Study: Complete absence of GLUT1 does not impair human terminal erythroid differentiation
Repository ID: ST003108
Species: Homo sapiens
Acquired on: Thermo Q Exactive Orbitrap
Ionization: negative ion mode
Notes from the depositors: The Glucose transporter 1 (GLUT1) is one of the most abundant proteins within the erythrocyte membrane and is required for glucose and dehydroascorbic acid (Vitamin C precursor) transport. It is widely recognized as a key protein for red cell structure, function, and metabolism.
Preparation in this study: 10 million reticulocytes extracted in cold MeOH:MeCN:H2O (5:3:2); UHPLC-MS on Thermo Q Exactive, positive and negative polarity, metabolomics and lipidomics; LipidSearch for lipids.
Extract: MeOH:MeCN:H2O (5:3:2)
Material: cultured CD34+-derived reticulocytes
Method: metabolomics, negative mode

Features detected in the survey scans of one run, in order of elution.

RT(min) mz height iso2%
4.03 386.9428 2.3e3 -
4.03 128.9791 2.3e3 -
4.03 224.8945 2.1e3 -
4.03 468.8548 2.0e3 -
4.03 249.9554 1.9e3 -
4.04 99.0048 4.8e4 -
4.04 100.9840 1.7e4 -
4.04 152.9769 1.4e4 -
4.04 296.9190 1.2e4 -
4.04 294.9033 1.1e4 -
4.04 122.9661 9.2e3 -
4.04 244.9628 8.8e3 -
4.04 260.9055 7.7e3 -
4.04 246.8975 7.5e3 -
4.04 378.9221 6.3e3 -
4.04 392.9380 5.6e3 -
4.04 118.9501 5.5e3 -
4.04 288.9318 4.9e3 -
4.04 223.0195 4.7e3 -
4.04 262.8716 4.0e3 -
4.04 248.9965 3.7e3 -
4.04 444.8937 3.5e3 -
4.04 198.9649 3.5e3 -
4.04 396.9713 3.5e3 -
4.04 302.8642 3.0e3 -
4.04 226.9308 3.0e3 -
4.04 250.9104 3.0e3 -
4.04 264.9259 2.5e3 -
4.04 222.9153 2.3e3 -
4.04 74.9892 2.2e3 -
4.05 334.8960 1.2e4 -
4.05 258.9421 8.6e3 -
4.05 286.8903 8.1e3 -
4.05 400.8675 7.8e3 -
4.05 354.9610 7.3e3 -
4.05 290.9243 6.6e3 -
4.05 324.9138 4.6e3 -
4.05 260.8483 4.4e3 -
4.05 432.8728 2.8e3 -
4.05 392.8545 2.5e3 -
4.05 144.9741 2.4e3 -
4.05 224.9153 2.2e3 -
4.06 376.9064 1.0e4 -
4.06 362.8911 6.5e3 -
4.06 312.8931 5.7e3 -
4.06 416.8418 3.4e3 -
4.06 410.9871 2.7e3 -
4.06 204.9029 2.6e3 -
4.06 274.9162 2.4e3 -
4.06 474.9406 2.2e3 -
4.06 316.9266 2.1e3 -
4.06 434.8659 1.6e3 -
4.07 300.9527 8.6e3 -
4.07 434.9482 3.4e3 -
4.07 247.9843 2.8e3 -
4.07 233.9684 2.5e3 -
4.07 274.8860 2.5e3 -
4.07 406.9171 2.2e3 -
4.07 340.8878 2.2e3 -
4.07 460.8679 2.2e3 -
4.07 422.9486 1.9e3 -
4.07 126.9035 1.9e3 -
4.07 136.8974 1.8e3 -
4.07 354.8592 1.7e3 -
4.08 158.8918 1.1e4 -
4.08 352.8624 5.3e3 -
4.08 113.9875 4.8e3 -
4.08 164.9627 3.9e3 -
4.08 382.9558 3.1e3 -
4.08 316.9841 2.7e3 -
4.08 364.9061 2.6e3 -
4.08 200.9440 2.5e3 -
4.09 234.9807 3.1e3 -
4.09 484.8862 2.1e3 -
4.09 238.8353 2.0e3 -
4.09 408.9118 1.9e3 -
4.09 436.9639 1.8e3 -
4.10 328.8924 1.6e3 -
4.10 189.0296 1.4e3 -
4.12 667.1413 1.9e3 -
4.12 164.8880 1.7e3 -
4.13 463.1137 2.1e3 -
4.13 449.0431 1.8e3 -
4.13 350.9453 1.4e3 -
4.14 147.0187 1.9e3 -
4.14 224.0316 2.5e3 -
4.14 241.8698 2.3e3 -
4.14 88.0024 1.7e3 -
4.14 508.1216 1.6e3 -
4.14 238.8909 1.5e3 -
4.14 206.9668 1.4e3 -
4.14 284.2673 1.3e3 -
4.15 344.8554 2.0e3 -
4.15 364.9064 1.8e3 -
4.15 274.8857 1.8e3 -
4.17 184.9490 3.2e3 -
4.17 100.9632 2.2e3 -
4.17 156.9638 1.7e3 -
4.17 440.8597 1.5e3 -
4.18 122.0232 6.3e3 -
